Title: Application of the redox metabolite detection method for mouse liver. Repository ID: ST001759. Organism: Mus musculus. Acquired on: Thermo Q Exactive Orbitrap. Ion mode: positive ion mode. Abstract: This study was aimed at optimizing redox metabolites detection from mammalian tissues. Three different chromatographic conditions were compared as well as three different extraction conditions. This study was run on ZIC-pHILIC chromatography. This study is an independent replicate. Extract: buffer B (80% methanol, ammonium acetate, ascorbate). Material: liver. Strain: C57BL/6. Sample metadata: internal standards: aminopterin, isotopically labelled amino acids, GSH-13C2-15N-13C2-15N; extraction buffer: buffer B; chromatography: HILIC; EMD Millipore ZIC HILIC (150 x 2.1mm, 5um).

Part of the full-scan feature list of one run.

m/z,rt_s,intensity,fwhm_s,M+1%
460.770,1229,3.9e4,35,-
744.665,1229,1.8e4,12,-
187.097,1229,1.7e4,15,-
476.718,1230,4.6e4,33,-
520.707,1230,3.2e4,35,-
535.265,1230,2.6e4,60,-
294.858,1230,2.3e4,21,-
159.065,1230,2.3e4,74,-
208.133,1230,2.0e4,32,-
139.018,1232,5.9e4,20,-
260.857,1232,4.9e4,41,-
558.664,1232,4.0e4,26,-
612.180,1232,2.3e4,11,-
194.154,1232,2.0e4,23,-
320.836,1232,1.8e4,38,-
374.779,1232,1.8e4,23,-
232.842,1233,1.1e5,30,-
398.770,1233,7.4e4,33,-
340.804,1233,5.1e4,41,-
498.726,1233,4.1e4,26,-
622.725,1233,3.5e4,27,-
782.619,1233,2.3e4,9,-
129.091,1233,2.2e4,51,-
514.699,1233,2.2e4,20,-
344.840,1233,2.1e4,26,-
354.780,1235,1.6e5,32,-
370.753,1235,6.9e4,26,-
414.744,1235,4.7e4,30,-
138.919,1235,4.0e4,33,-
536.681,1235,2.7e4,17,-
574.637,1235,2.6e4,27,-
388.755,1235,2.4e4,35,-
522.706,1235,2.3e4,20,-
560.690,1235,2.3e4,24,-
378.785,1235,2.2e4,23,-
243.980,1236,1.3e5,41,-
316.785,1236,7.9e4,26,-
96.928,1236,7.6e4,36,-
218.866,1236,5.7e4,38,-
254.865,1236,5.3e4,35,-
360.814,1236,3.9e4,39,-
452.699,1236,3.5e4,24,-
372.752,1236,3.1e4,20,-
278.829,1236,2.9e4,30,-
376.803,1236,2.5e4,39,-
644.708,1236,2.0e4,27,-
576.700,1236,1.8e4,15,-
376.787,1238,5.6e4,27,-
544.752,1238,3.3e4,38,-
504.734,1238,2.6e4,30,-
598.682,1238,2.5e4,29,-
682.662,1238,2.1e4,23,-
494.689,1238,2.1e4,14,-
384.794,1238,2.0e4,39,-
436.725,1239,8.2e4,30,-
560.726,1239,4.4e4,21,-
400.768,1239,3.2e4,35,-
538.681,1239,2.9e4,14,-
228.886,1239,2.8e4,36,-
470.701,1239,2.6e4,18,-
544.688,1239,2.2e4,30,-
720.620,1239,2.2e4,20,-
562.723,1239,2.0e4,21,-
124.076,1239,2.0e4,27,-
233.078,1239,2.0e4,21,-
178.880,1239,1.9e4,33,-
332.789,1241,5.1e4,27,-
234.840,1241,3.8e4,33,-
438.723,1241,3.6e4,32,-
245.978,1241,2.7e4,38,-
416.742,1241,2.1e4,26,-
658.613,1241,2.1e4,21,-
153.102,1241,1.8e4,17,-
127.039,1241,1.8e4,9,-
370.799,1241,1.8e4,27,-
250.843,1242,8.3e4,41,-
276.831,1242,7.8e4,27,-
356.778,1242,6.6e4,26,-
180.872,1242,4.1e4,36,-
336.810,1242,3.4e4,27,-
492.692,1242,3.3e4,26,-
476.744,1242,3.3e4,27,-
98.984,1242,3.2e4,29,-
576.664,1242,2.3e4,14,-
217.107,1242,2.3e4,24,-
201.160,1242,1.7e4,20,-
478.715,1244,2.7e4,33,-
252.841,1244,2.0e4,18,-
620.662,1245,2.6e4,11,-
436.770,1245,2.2e4,17,-
660.681,1245,2.1e4,27,-
532.384,1245,1.9e4,18,-
172.919,1247,6.5e4,44,-
580.322,1248,2.0e4,12,-
74.094,1250,2.2e4,9,-
274.858,1253,2.7e4,11,-
